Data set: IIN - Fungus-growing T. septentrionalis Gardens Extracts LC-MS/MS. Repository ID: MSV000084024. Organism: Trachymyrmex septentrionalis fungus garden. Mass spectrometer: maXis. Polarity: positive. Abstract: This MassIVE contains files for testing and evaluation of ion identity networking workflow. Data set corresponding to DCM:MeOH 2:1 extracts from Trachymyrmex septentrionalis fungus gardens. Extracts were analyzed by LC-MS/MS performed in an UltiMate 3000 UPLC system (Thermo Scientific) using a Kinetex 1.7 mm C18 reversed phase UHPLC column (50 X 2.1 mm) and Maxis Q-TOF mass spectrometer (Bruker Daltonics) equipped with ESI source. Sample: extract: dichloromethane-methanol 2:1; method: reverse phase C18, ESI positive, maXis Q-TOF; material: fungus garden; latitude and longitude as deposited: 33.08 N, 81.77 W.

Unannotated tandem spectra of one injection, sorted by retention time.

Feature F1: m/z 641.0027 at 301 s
x = { 135.081, 212.045, 257.180, 367.062, 391.979, 441.210, 500.180, 514.729, 582.004, 595.064, 602.024, 603.039, 623.037, 637.973 };
I = { 18.1, 13.9, 17.3, 14.5, 16.3, 15.1, 16.1, 15.9, 15.1, 14.3, 100.0, 44.4, 15.1, 15.1 };

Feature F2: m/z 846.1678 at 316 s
x = { 163.150, 188.920, 206.928, 222.899, 225.146, 243.152, 279.113, 314.864, 369.236, 386.853, 503.251, 644.013, 645.005, 715.083 };
I = { 7.0, 6.7, 6.5, 6.7, 10.2, 7.5, 8.4, 6.3, 7.0, 6.3, 6.0, 100.0, 17.7, 7.2 };

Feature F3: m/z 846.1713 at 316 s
x = { 118.991, 225.143, 261.108, 287.161, 322.001, 323.057, 437.058, 473.043, 486.297, 519.992, 528.369, 644.022, 644.140, 645.030 };
I = { 11.5, 31.2, 9.1, 11.6, 9.1, 9.8, 12.6, 9.9, 9.5, 13.8, 10.2, 100.0, 9.9, 26.4 };

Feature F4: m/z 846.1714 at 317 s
x = { 217.113, 245.074, 358.850, 412.212, 510.256, 525.004, 572.001, 573.055, 610.947, 644.016, 645.011, 701.214, 714.189, 784.422 };
I = { 17.3, 10.7, 11.7, 10.3, 9.6, 12.3, 12.1, 13.4, 19.9, 100.0, 28.5, 10.6, 13.7, 12.3 };

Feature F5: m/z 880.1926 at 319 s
x = { 259.165, 260.171, 261.114, 325.127, 354.892, 381.407, 412.165, 530.977, 541.451, 644.145, 646.024, 674.938, 793.631, 877.457 };
I = { 100.0, 26.8, 13.8, 8.0, 12.2, 12.0, 8.4, 8.6, 9.1, 9.9, 9.1, 8.1, 10.3, 10.0 };

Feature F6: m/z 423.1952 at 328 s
x = { 130.047, 155.141, 161.094, 174.134, 214.920, 223.145, 224.930, 278.153, 285.187, 313.204, 318.015, 355.938, 364.247, 423.199 };
I = { 8.7, 8.8, 9.0, 5.9, 9.5, 10.1, 6.1, 7.3, 5.7, 8.6, 8.3, 8.2, 9.6, 100.0 };

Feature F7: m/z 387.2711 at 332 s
x = { 95.089, 121.101, 144.986, 186.140, 221.078, 239.057, 301.130, 313.933, 323.275, 351.170, 351.198, 353.203, 365.165, 387.272 };
I = { 6.7, 9.5, 12.4, 6.1, 6.8, 7.1, 7.6, 7.6, 5.5, 5.7, 6.7, 6.4, 7.4, 100.0 };

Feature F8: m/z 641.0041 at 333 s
x = { 125.059, 203.176, 263.233, 286.988, 292.219, 313.205, 351.976, 443.007, 454.312, 477.159, 523.345, 565.058, 602.029, 603.831 };
I = { 14.4, 12.3, 11.2, 23.3, 16.2, 13.2, 13.7, 15.0, 13.0, 11.7, 12.5, 12.6, 100.0, 13.4 };

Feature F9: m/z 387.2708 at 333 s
x = { 102.090, 145.099, 149.134, 159.112, 167.079, 191.142, 191.950, 192.142, 267.977, 345.156, 364.117, 385.217, 385.348, 387.270 };
I = { 12.6, 12.8, 14.0, 13.2, 13.0, 49.1, 20.2, 12.4, 13.6, 13.2, 15.5, 13.6, 16.1, 100.0 };

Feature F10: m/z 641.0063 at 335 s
x = { 115.016, 119.083, 184.078, 291.926, 337.267, 507.267, 516.773, 519.990, 539.999, 559.033, 596.165, 601.978, 602.024, 641.013 };
I = { 31.4, 26.4, 25.1, 23.0, 38.2, 30.4, 26.4, 25.8, 28.0, 36.0, 23.3, 24.2, 100.0, 49.7 };

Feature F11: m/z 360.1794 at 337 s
x = { 105.035, 134.069, 149.058, 188.819, 215.017, 234.080, 269.190, 269.237, 276.174, 284.207, 358.097, 358.158 };
I = { 61.9, 23.8, 100.0, 27.8, 38.6, 42.1, 35.9, 31.8, 34.1, 27.4, 11.7, 33.6 };

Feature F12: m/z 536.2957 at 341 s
x = { 134.103, 197.009, 223.136, 298.926, 311.154, 337.273, 338.285, 356.146, 365.134, 368.851, 397.952, 419.018, 474.084, 510.154 };
I = { 10.9, 13.8, 16.7, 13.6, 13.0, 100.0, 29.0, 14.0, 11.5, 11.3, 16.5, 15.5, 12.3, 10.9 };

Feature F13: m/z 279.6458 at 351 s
x = { 104.105, 112.992, 120.972, 136.930, 154.944, 162.945, 184.072, 186.026, 192.952, 210.971, 224.092, 228.981, 240.100, 241.098 };
I = { 44.1, 19.2, 10.2, 27.3, 10.6, 12.0, 100.0, 11.5, 22.1, 15.8, 9.8, 19.8, 18.9, 11.1 };

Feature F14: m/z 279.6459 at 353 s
x = { 105.110, 112.984, 123.104, 143.086, 149.032, 166.060, 181.022, 184.071, 186.075, 198.966, 201.043, 208.987, 210.962, 240.097 };
I = { 11.7, 16.2, 12.9, 12.8, 12.3, 12.0, 15.2, 100.0, 10.9, 15.5, 12.9, 13.6, 12.6, 13.4 };

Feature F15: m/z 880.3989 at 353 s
x = { 176.071, 186.087, 319.214, 376.743, 384.218, 455.712, 488.181, 554.097, 578.305, 721.944, 760.357, 820.374, 821.380, 880.398 };
I = { 11.7, 11.5, 11.0, 10.4, 11.8, 15.4, 9.8, 9.4, 13.6, 13.2, 9.4, 20.3, 12.4, 100.0 };

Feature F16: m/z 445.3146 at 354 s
x = { 118.076, 129.065, 131.034, 173.093, 188.120, 210.088, 235.136, 305.090, 319.278, 325.255, 327.071, 355.147, 364.141, 445.311 };
I = { 8.0, 6.4, 10.8, 7.4, 5.7, 5.9, 7.4, 8.9, 5.2, 5.6, 6.0, 5.7, 6.5, 100.0 };

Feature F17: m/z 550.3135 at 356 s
x = { 101.058, 107.085, 109.105, 144.089, 198.979, 235.181, 257.222, 320.006, 337.269, 338.279, 339.276, 411.973, 503.215, 507.273 };
I = { 14.3, 21.0, 15.4, 13.8, 11.8, 13.2, 12.7, 11.2, 100.0, 46.7, 21.1, 9.7, 9.7, 11.8 };

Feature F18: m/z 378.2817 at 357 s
x = { 100.114, 101.123, 133.054, 135.079, 172.947, 184.130, 205.073, 251.976, 257.129, 295.189, 295.254, 298.106, 317.200, 376.281 };
I = { 10.2, 9.7, 13.9, 100.0, 10.9, 17.0, 15.1, 10.5, 14.1, 9.7, 15.1, 11.7, 12.4, 14.1 };

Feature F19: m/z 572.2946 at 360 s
x = { 121.102, 138.050, 145.104, 179.143, 195.004, 234.127, 241.976, 294.081, 310.071, 337.273, 439.217, 457.234, 458.230, 570.412 };
I = { 14.1, 10.8, 20.6, 16.8, 11.5, 16.8, 11.7, 17.0, 14.3, 35.8, 15.2, 100.0, 27.6, 10.8 };

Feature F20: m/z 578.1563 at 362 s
x = { 150.038, 184.066, 240.097, 268.149, 313.202, 355.124, 422.034, 459.243, 460.245, 478.712, 518.310, 519.329, 534.300, 578.160 };
I = { 28.3, 27.7, 24.8, 45.5, 28.5, 25.2, 24.8, 100.0, 23.6, 27.9, 34.3, 28.7, 33.5, 37.8 };

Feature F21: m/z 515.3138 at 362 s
x = { 104.105, 146.983, 216.972, 313.219, 313.275, 419.403, 459.248, 460.252, 476.786, 478.329, 479.329, 485.779, 486.276, 515.315 };
I = { 27.7, 15.2, 4.5, 4.4, 13.7, 3.5, 100.0, 5.0, 4.0, 11.9, 5.4, 5.7, 4.2, 5.6 };

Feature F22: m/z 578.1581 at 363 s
x = { 104.105, 162.943, 164.093, 184.070, 185.076, 240.096, 268.145, 422.014, 459.248, 460.243, 482.739, 483.743, 494.724, 518.320 };
I = { 55.9, 16.4, 17.8, 55.7, 16.8, 18.4, 43.1, 17.8, 100.0, 18.8, 21.1, 21.3, 20.0, 31.4 };

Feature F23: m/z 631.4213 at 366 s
x = { 128.992, 223.151, 226.950, 282.100, 317.175, 318.197, 335.193, 336.191, 339.167, 353.199, 369.207, 543.027, 571.231, 576.450 };
I = { 6.2, 6.2, 6.7, 7.5, 64.8, 7.1, 100.0, 13.8, 8.3, 33.3, 7.7, 6.5, 9.8, 8.7 };

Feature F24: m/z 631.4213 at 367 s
x = { 143.109, 287.134, 317.175, 318.178, 335.187, 336.193, 337.197, 353.201, 376.247, 377.078, 427.240, 447.306, 481.205, 497.134 };
I = { 13.7, 13.1, 65.3, 14.1, 100.0, 34.7, 21.8, 44.3, 13.9, 14.3, 14.1, 13.7, 15.2, 14.6 };

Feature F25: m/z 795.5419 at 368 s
x = { 192.841, 241.041, 297.991, 355.223, 431.219, 443.252, 478.973, 494.028, 549.257, 651.205, 669.899, 684.006, 777.440, 795.541 };
I = { 6.5, 5.4, 5.8, 5.6, 6.4, 6.3, 6.5, 5.1, 5.1, 5.9, 7.2, 4.9, 4.9, 100.0 };

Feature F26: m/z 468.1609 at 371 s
x = { 109.067, 116.067, 179.112, 210.857, 267.159, 307.065, 312.093, 321.145, 326.825, 351.150, 356.039, 359.158, 418.194, 468.161 };
I = { 17.3, 18.5, 15.0, 9.8, 20.9, 100.0, 17.5, 12.0, 10.2, 12.4, 11.8, 11.8, 14.8, 15.9 };

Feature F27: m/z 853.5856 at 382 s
x = { 175.135, 283.021, 314.268, 321.237, 348.997, 358.157, 367.140, 465.246, 540.005, 576.494, 747.035, 752.317, 795.525, 853.585 };
I = { 5.2, 5.6, 5.3, 4.9, 6.6, 4.7, 4.9, 5.8, 4.5, 5.9, 5.6, 6.2, 5.0, 100.0 };

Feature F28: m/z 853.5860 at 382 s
x = { 244.086, 252.165, 258.856, 281.054, 346.113, 377.327, 474.297, 503.161, 524.178, 529.311, 592.832, 801.545, 833.909, 853.585 };
I = { 3.5, 5.7, 4.1, 4.7, 3.7, 3.6, 4.1, 3.9, 3.9, 3.7, 4.0, 3.5, 3.5, 100.0 };

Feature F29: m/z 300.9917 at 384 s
x = { 95.085, 108.004, 138.966, 155.090, 165.977, 166.979, 167.011, 167.983, 224.041, 257.028, 268.018, 298.348, 299.349, 300.989 };
I = { 2.8, 3.0, 2.9, 5.1, 100.0, 15.9, 2.6, 3.9, 5.4, 2.7, 3.4, 3.0, 3.1, 52.1 };

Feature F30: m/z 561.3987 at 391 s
x = { 111.079, 141.089, 261.103, 266.149, 365.193, 374.269, 395.143, 426.190, 436.993, 481.981, 516.987, 519.212, 546.856, 561.398 };
I = { 11.3, 9.4, 10.4, 16.9, 9.0, 11.8, 12.5, 13.4, 8.7, 8.8, 8.8, 9.9, 13.1, 100.0 };
